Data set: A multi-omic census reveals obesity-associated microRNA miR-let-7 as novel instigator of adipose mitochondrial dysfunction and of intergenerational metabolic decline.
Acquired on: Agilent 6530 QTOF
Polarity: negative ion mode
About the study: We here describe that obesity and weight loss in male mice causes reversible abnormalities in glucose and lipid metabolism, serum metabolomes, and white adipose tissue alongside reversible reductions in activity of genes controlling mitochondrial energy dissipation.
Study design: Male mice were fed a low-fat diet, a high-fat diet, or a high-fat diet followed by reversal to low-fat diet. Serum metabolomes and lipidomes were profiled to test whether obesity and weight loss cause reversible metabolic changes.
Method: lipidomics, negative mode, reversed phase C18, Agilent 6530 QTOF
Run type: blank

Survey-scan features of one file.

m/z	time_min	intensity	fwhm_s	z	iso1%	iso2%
117.055	13.96	1.1e3	22	-	-	-
480.985	13.96	9.8e2	28	-	-	-
464.137	13.97	1.4e3	10	-	-	-
627.211	13.97	1.0e3	4	-	-	-
269.236	13.97	9.9e2	5	-	-	-
1015.004	13.97	9.3e2	13	-	-	-
808.980	13.97	9.1e2	17	-	-	-
1121.018	13.97	9.1e2	2	-	-	-
271.088	13.98	1.7e3	6	-	-	-
226.985	13.98	1.4e3	13	-	-	-
457.004	13.98	1.3e3	4	-	-	-
363.140	13.98	1.3e3	11	-	-	-
1038.013	13.98	9.5e2	4	-	-	-
303.002	13.99	1.4e3	9	-	-	-
381.163	13.99	9.2e2	3	-	-	-
584.950	13.99	9.1e2	10	-	-	-
724.999	14.00	1.4e3	67	-	-	-
270.091	14.00	1.3e3	7	-	-	-
99.009	14.00	1.2e3	37	-	-	-
334.018	14.00	9.8e2	10	-	-	-
233.033	14.00	1.6e3	11	-	-	-
404.994	14.00	1.1e3	9	-	-	-
561.001	14.00	1.0e3	5	-	-	-
656.889	14.01	9.6e2	5	-	-	-
827.035	14.02	1.2e3	13	-	-	-
363.987	14.02	1.1e3	38	-	-	-
594.981	14.02	1.1e3	12	-	-	-
161.044	14.02	1.0e3	4	-	-	-
888.994	14.02	1.0e3	5	-	-	-
400.152	14.02	9.6e2	2	-	-	-
743.009	14.02	9.3e2	14	-	-	-
806.997	14.03	1.7e3	41	-	-	-
520.910	14.03	1.4e3	10	-	-	-
370.014	14.03	1.1e3	8	-	-	-
1062.010	14.03	1.1e3	25	-	-	-
463.184	14.03	1.1e3	5	-	-	-
991.015	14.03	1.1e3	4	-	-	-
383.013	14.03	9.7e2	14	-	-	-
286.184	14.03	9.5e2	3	-	-	-
116.930	14.04	1.1e3	9	-	-	-
